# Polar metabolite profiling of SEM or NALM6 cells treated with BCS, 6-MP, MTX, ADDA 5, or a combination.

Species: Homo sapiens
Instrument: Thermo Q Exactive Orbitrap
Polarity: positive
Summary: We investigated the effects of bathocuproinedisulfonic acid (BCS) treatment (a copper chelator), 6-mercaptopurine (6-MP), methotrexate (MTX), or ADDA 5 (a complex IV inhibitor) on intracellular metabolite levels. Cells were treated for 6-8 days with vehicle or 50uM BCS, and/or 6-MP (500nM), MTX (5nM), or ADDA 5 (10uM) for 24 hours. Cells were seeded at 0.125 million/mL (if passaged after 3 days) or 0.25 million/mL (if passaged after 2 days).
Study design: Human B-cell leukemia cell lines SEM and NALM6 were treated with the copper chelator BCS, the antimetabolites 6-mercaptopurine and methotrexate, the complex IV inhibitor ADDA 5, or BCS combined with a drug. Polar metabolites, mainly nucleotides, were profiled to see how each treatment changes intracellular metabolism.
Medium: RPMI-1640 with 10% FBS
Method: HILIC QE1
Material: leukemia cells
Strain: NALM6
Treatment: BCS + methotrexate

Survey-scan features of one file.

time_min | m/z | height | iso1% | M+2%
9.03 | 137.082 | 1.2e5 | - | -
9.03 | 124.100 | 1.2e5 | - | -
9.03 | 91.723 | 6.4e4 | - | -
9.05 | 166.078 | 7.0e5 | - | -
9.05 | 251.087 | 5.7e5 | - | -
9.05 | 608.088 | 4.9e5 | 22 | -
9.05 | 277.102 | 4.9e5 | - | -
9.05 | 295.113 | 4.5e5 | - | -
9.05 | 303.082 | 4.4e5 | - | -
9.05 | 305.097 | 3.5e5 | - | -
9.05 | 138.055 | 3.3e5 | - | -
9.05 | 204.086 | 3.0e5 | - | -
9.05 | 166.127 | 2.9e5 | - | -
9.05 | 615.153 | 2.7e5 | - | -
9.05 | 184.081 | 2.6e5 | - | -
9.05 | 324.058 | 2.4e5 | - | -
9.05 | 166.082 | 2.3e5 | - | -
9.05 | 255.008 | 1.7e5 | - | -
9.05 | 166.055 | 1.5e5 | - | -
9.05 | 463.118 | 1.5e5 | - | -
9.05 | 175.071 | 1.4e5 | - | -
9.05 | 103.039 | 1.3e5 | - | -
9.05 | 292.102 | 1.2e5 | - | -
9.05 | 231.061 | 1.2e5 | - | -
9.05 | 423.125 | 1.0e5 | - | -
9.05 | 298.077 | 1.0e5 | - | -
9.05 | 200.183 | 9.7e4 | - | -
9.05 | 393.102 | 8.7e4 | - | -
9.05 | 147.091 | 8.5e4 | - | -
9.08 | 255.064 | 3.9e5 | - | -
9.11 | 411.124 | 1.2e5 | - | -
9.11 | 229.081 | 8.4e4 | - | -
9.11 | 135.101 | 6.2e4 | - | -
9.13 | 446.094 | 5.0e5 | - | -
9.13 | 420.098 | 3.6e5 | - | -
9.13 | 418.082 | 2.1e5 | - | -
9.13 | 425.053 | 2.0e5 | - | -
9.13 | 174.997 | 8.7e4 | - | -
9.16 | 234.060 | 4.1e5 | - | -
9.16 | 462.054 | 1.9e5 | - | -
9.16 | 252.071 | 1.9e5 | - | -
9.16 | 532.114 | 1.8e5 | - | -
9.16 | 360.113 | 1.8e5 | - | -
9.16 | 427.087 | 1.7e5 | - | -
9.16 | 423.017 | 1.7e5 | - | -
9.16 | 367.050 | 1.4e5 | - | -
9.16 | 157.060 | 1.0e5 | - | -
9.16 | 169.977 | 8.1e4 | - | -
9.19 | 277.139 | 6.9e5 | 16 | -
9.19 | 433.039 | 1.6e5 | - | -
9.19 | 451.050 | 1.5e5 | - | -
9.19 | 147.028 | 1.4e5 | - | -
9.19 | 240.050 | 1.4e5 | - | -
9.19 | 187.071 | 1.4e5 | - | -
9.19 | 150.055 | 1.3e5 | - | -
9.19 | 189.087 | 1.3e5 | - | -
9.19 | 157.013 | 1.2e5 | - | -
9.19 | 396.113 | 1.1e5 | - | -
9.19 | 361.087 | 1.1e5 | - | -
9.19 | 189.050 | 1.1e5 | - | -
9.19 | 151.050 | 1.1e5 | - | -
9.19 | 290.050 | 9.7e4 | - | -
9.19 | 522.251 | 9.6e4 | - | -
9.21 | 428.083 | 6.3e5 | 15 | -
9.21 | 146.044 | 5.5e5 | - | -
9.21 | 258.060 | 5.2e5 | - | -
9.21 | 380.167 | 4.3e5 | - | -
9.21 | 235.092 | 3.6e5 | - | -
9.21 | 254.087 | 3.5e5 | - | -
9.21 | 757.088 | 3.1e5 | - | -
9.21 | 403.118 | 2.7e5 | - | -
9.21 | 352.087 | 2.5e5 | - | -
9.21 | 257.076 | 2.4e5 | - | -
9.21 | 215.066 | 2.3e5 | - | -
9.21 | 410.073 | 2.2e5 | - | -
9.21 | 415.119 | 2.0e5 | - | -
9.21 | 449.091 | 1.7e5 | - | -
9.21 | 233.085 | 1.7e5 | - | -
9.21 | 965.098 | 1.7e5 | - | -
9.21 | 454.118 | 1.6e5 | - | -
9.21 | 301.066 | 1.6e5 | - | -
9.21 | 289.102 | 1.5e5 | - | -
9.21 | 347.108 | 1.4e5 | - | -
9.21 | 353.107 | 1.4e5 | - | -
9.21 | 444.043 | 1.4e5 | - | -
9.21 | 287.087 | 1.3e5 | - | -
9.21 | 348.092 | 1.3e5 | - | -
9.21 | 326.107 | 1.3e5 | - | -
9.21 | 378.169 | 1.3e5 | - | -
9.21 | 445.177 | 1.2e5 | - | -
9.21 | 350.157 | 1.2e5 | - | -
9.21 | 408.113 | 1.2e5 | - | -
9.21 | 154.990 | 1.1e5 | - | -
9.21 | 577.089 | 1.1e5 | - | -
9.21 | 424.108 | 1.1e5 | - | -
9.21 | 351.043 | 1.1e5 | - | -
9.21 | 356.167 | 1.1e5 | - | -
9.21 | 350.107 | 9.7e4 | - | -
9.24 | 230.065 | 7.9e5 | - | -
9.24 | 276.071 | 6.5e5 | - | -
